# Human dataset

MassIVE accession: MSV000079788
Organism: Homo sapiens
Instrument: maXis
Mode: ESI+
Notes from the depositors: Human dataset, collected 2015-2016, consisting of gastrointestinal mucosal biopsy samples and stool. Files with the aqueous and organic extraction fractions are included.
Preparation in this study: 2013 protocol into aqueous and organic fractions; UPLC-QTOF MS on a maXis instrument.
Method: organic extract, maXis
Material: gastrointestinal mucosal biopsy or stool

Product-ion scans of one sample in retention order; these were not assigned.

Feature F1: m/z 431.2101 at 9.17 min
125.0004:4 139.0733:4 142.9854:8 148.9697:5 170.7943:5 170.9889:7 174.9841:10 179.0117:5 181.1350:5 185.0026:6 203.1049:5 205.0473:4 213.0353:5 244.0002:5 295.1557:5 319.1816:6 337.1692:5 339.2133:7 376.2852:5 411.2772:4 428.9550:5 431.2106:100

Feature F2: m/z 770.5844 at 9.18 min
124.9964:3 126.0504:3 138.0503:13 139.0536:2 144.0589:3 168.0609:9 184.0689:100 185.0711:7 186.0722:5 204.0822:7 264.2622:15 366.1376:3 390.3031:3 518.4825:3 519.4816:4 536.4904:6 627.5195:4 629.4556:3 629.5391:8 630.5391:5 631.5408:3 770.5878:7

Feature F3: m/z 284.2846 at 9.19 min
96.0782:5 102.0889:4 111.0314:5 125.0904:5 126.0929:5 126.9582:5 130.1130:6 133.0937:5 141.0877:5 159.1491:5 167.0766:5 171.1064:5 172.0672:5 210.9526:5 211.1261:5 215.8779:4 220.0746:5 228.2197:10 228.8822:5 241.1855:5 266.2777:5 284.2847:100

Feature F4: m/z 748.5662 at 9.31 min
95.0841:3 105.0655:3 121.0975:3 124.9950:3 135.1116:5 184.0684:100 185.0703:14 186.0740:4 203.1757:3 293.2070:7 294.2009:3 294.3054:4 307.2900:3 313.2641:3 339.2804:5 361.2641:13 385.2864:3 392.2809:9 604.5200:3 605.4626:11 605.5262:6 748.5575:3

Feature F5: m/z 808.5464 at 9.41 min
95.0808:3 123.1092:3 146.9743:98 184.0642:100 185.0676:4 465.2141:3 469.2433:3 603.5057:25 604.5090:11 625.4878:52 626.4913:20 627.4296:22 627.4909:8 628.4321:6 629.4439:3 749.4738:46 750.4795:24 751.4181:22 751.4776:7 752.4189:8 753.4256:3 808.5449:62

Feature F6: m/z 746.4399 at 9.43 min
124.9898:5 125.0858:4 153.0874:3 184.0593:100 185.0609:9 239.2186:2 263.2149:2 282.2592:3 293.1875:20 294.1895:4 336.2278:3 337.2218:2 367.2184:3 387.2635:3 603.4888:7 604.4973:4 605.4322:24 605.4945:4 606.4343:7 607.4483:3 744.5303:2 746.4394:2

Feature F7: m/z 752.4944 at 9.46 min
119.0759:10 121.0898:10 129.0425:12 131.0736:8 133.0880:9 135.1047:11 145.0881:8 146.9694:15 171.1010:11 184.0570:55 185.0590:8 203.1623:20 269.2002:13 270.1983:10 294.2913:18 307.2720:21 361.2420:100 362.2465:33 392.2575:22 612.4935:8 613.4990:9 749.5188:8

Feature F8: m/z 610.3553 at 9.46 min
98.9742:16 106.0402:4 123.1043:3 154.9958:18 173.0069:22 181.0135:3 184.0617:7 205.1363:3 242.0207:4 260.0305:6 313.0116:3 343.1464:3 351.3302:4 370.7095:3 424.2301:3 425.3612:100 426.3654:31 427.3685:6 438.3512:17 439.3578:6 505.3230:9 506.3208:4

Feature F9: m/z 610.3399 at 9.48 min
98.9704:3 154.9917:27 167.9832:3 173.0012:15 184.0500:2 185.9953:5 242.0145:4 263.2334:2 334.3214:2 351.3246:2 352.3287:2 425.3516:100 426.3548:40 427.3578:5 438.3458:12 439.3487:8 440.3521:2 505.3073:6 506.3073:3 546.3186:2

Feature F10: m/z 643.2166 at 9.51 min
103.0263:2 126.0411:2 138.0367:4 145.9453:2 159.0201:2 184.0535:6 192.9326:2 200.9802:2 218.9931:3 262.0653:2 265.0729:2 354.2219:2 375.1265:6 377.7173:2 391.1220:3 392.1261:2 393.1364:2 449.7221:2 621.2386:2 623.2433:5 625.2610:2 643.2169:100

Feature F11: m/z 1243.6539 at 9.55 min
126.0440:16 144.0536:11 168.0524:8 184.0584:20 186.0605:18 204.0692:100 264.2470:31 272.2373:8 282.2553:9 366.1096:25 518.4518:39 519.4553:15 536.4611:100 537.4625:43 538.4633:16 621.9792:11 698.4988:9 699.5065:8 787.5461:8 860.5414:11 861.5511:11 1022.5847:13

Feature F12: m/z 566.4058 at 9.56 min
95.0819:2 109.0986:3 111.1123:3 155.0047:9 173.0156:5 184.0669:3 198.0446:3 216.0567:6 394.3940:17 395.3980:4 425.3881:100 425.4433:3 426.3919:28 427.3942:4 505.3503:2 548.3833:3
